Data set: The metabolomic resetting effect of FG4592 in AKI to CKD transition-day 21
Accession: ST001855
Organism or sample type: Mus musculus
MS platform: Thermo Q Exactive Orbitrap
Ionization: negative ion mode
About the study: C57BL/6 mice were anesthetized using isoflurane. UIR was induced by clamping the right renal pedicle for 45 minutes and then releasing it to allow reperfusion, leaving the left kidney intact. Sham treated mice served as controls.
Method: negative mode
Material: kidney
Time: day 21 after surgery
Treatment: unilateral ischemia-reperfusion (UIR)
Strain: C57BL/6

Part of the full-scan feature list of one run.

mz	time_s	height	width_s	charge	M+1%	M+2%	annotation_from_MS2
191.107	798	2.3e6	9	1	13	-
410.238	798	9.6e5	9	-	-	-
144.922	798	8.8e5	25	-	-	-
134.893	799	2.8e7	11	-	-	-
109.003	799	3.4e6	12	-	-	-
522.285	799	3.4e6	6	1	26	-
135.894	799	3.0e6	9	1	7	38
405.090	799	1.8e6	9	1	19	9
439.105	799	1.7e6	26	-	-	-
464.127	799	1.7e6	49	-	-	-
132.899	799	1.5e6	9	-	-	-
141.923	801	4.7e6	28	-	-	-
111.019	801	3.6e6	253	-	-	-
353.201	801	3.4e6	5	-	-	-
99.924	801	1.2e6	9	-	-	-
269.213	801	1.1e6	14	-	-	-
267.114	802	4.7e6	5	-	-	-
391.286	802	3.9e6	6	-	-	-
342.266	802	1.6e6	6	1	24	-
112.984	802	8.8e5	154	-	-	-
566.348	804	5.9e6	12	1	33	-
144.922	804	5.4e6	8	-	-	-
531.319	804	1.8e6	6	-	-	-
135.030	804	1.3e6	29	-	-	-
497.076	804	1.2e6	24	1	33	52
325.185	805	5.3e7	6	1	20	4
429.196	805	4.9e7	18	1	27	5
557.290	805	2.8e7	6	1	29	6
115.919	805	2.5e7	15	-	-	-
462.300	805	5.6e6	14	1	25	-
464.316	805	4.1e6	14	1	24	-
130.086	805	3.3e6	84	-	-	-	C6H12NO2-
459.292	805	3.1e6	17	1	32	8
427.201	805	2.8e6	18	1	17	-
114.933	805	2.7e6	8	-	-	-
585.306	805	2.7e6	6	-	-	-
436.284	805	2.5e6	12	1	42	-
135.970	805	1.9e6	23	-	-	-
572.301	805	1.9e6	5	1	43	-
515.086	805	1.8e6	20	1	34	-
455.192	805	1.3e6	20	1	34	-
480.311	805	1.3e6	14	-	-	-
194.905	805	1.2e6	15	-	-	-
113.925	805	1.2e6	10	-	-	-
438.300	805	1.1e6	10	1	20	-
365.247	807	5.0e7	14	1	20	37
483.274	807	2.9e7	4	1	25	-
667.535	807	1.6e7	10	1	41	10
293.180	807	1.5e7	4	-	-	-
362.238	807	7.5e6	6	-	-	-
384.255	807	4.2e6	4	1	27	-
666.538	807	3.5e6	10	-	-	-
336.255	807	2.6e6	7	-	-	-
533.290	807	1.9e6	7	1	31	-
279.233	807	9.6e5	12	-	-	-
375.276	808	1.8e8	12	1	22	2
116.927	808	6.2e7	14	-	-	-
255.233	808	6.1e7	9	1	17	1
117.927	808	7.8e6	12	1	7	-
397.227	808	3.4e6	6	-	-	-
766.541	808	3.1e6	12	1	49	19
128.034	808	2.9e6	99	1	8	-	C5H6NO3-
659.549	808	2.2e6	9	1	35	14	C38H75O8-
132.922	808	2.1e6	17	-	-	-
315.255	808	2.1e6	6	-	-	-
331.268	808	1.8e6	10	1	21	-
883.540	808	1.6e6	12	1	53	24
509.289	810	2.7e7	6	1	26	4
421.228	810	1.8e7	4	1	22	-
149.993	810	1.3e7	24	-	-	-
568.363	810	7.4e6	24	-	-	-
144.922	810	5.3e6	7	-	-	-
360.255	810	5.2e6	7	1	25	-
100.932	810	3.9e6	17	-	-	-
111.019	810	3.5e6	10	-	-	-
164.071	810	3.4e6	15	-	-	-	Phenylalanine, C9H11NO2 [M-H]-
401.132	810	2.7e6	46	1	29	15
466.296	810	2.6e6	10	1	25	-
118.926	810	2.1e6	12	-	-	-
347.012	810	1.6e6	12	1	17	12
114.055	810	1.6e6	65	-	-	-
136.998	810	1.4e6	18	-	-	-
498.264	810	1.3e6	6	-	-	-
507.104	810	1.3e6	21	1	36	20
141.923	811	4.4e6	13	1	5	-
355.265	811	3.1e6	10	1	30	-
303.201	811	1.2e6	7	1	25	-
461.099	811	1.2e6	13	1	31	-
517.083	811	1.0e6	20	1	29	-
293.213	811	8.9e5	7	-	-	-
459.204	813	7.5e6	5	1	27	-
281.213	813	3.1e6	7	1	23	-
409.237	813	1.5e6	6	1	21	-
449.175	813	1.2e6	5	-	-	-
653.303	814	1.3e7	6	1	37	8
485.284	814	9.1e6	4	1	30	-
559.306	814	7.5e6	6	1	32	6
136.890	816	8.2e6	8	-	-	-
599.322	816	6.2e6	6	1	30	-	LPI 18:0, C27H53O12P [M-H]-
111.019	816	4.0e6	21	-	-	-
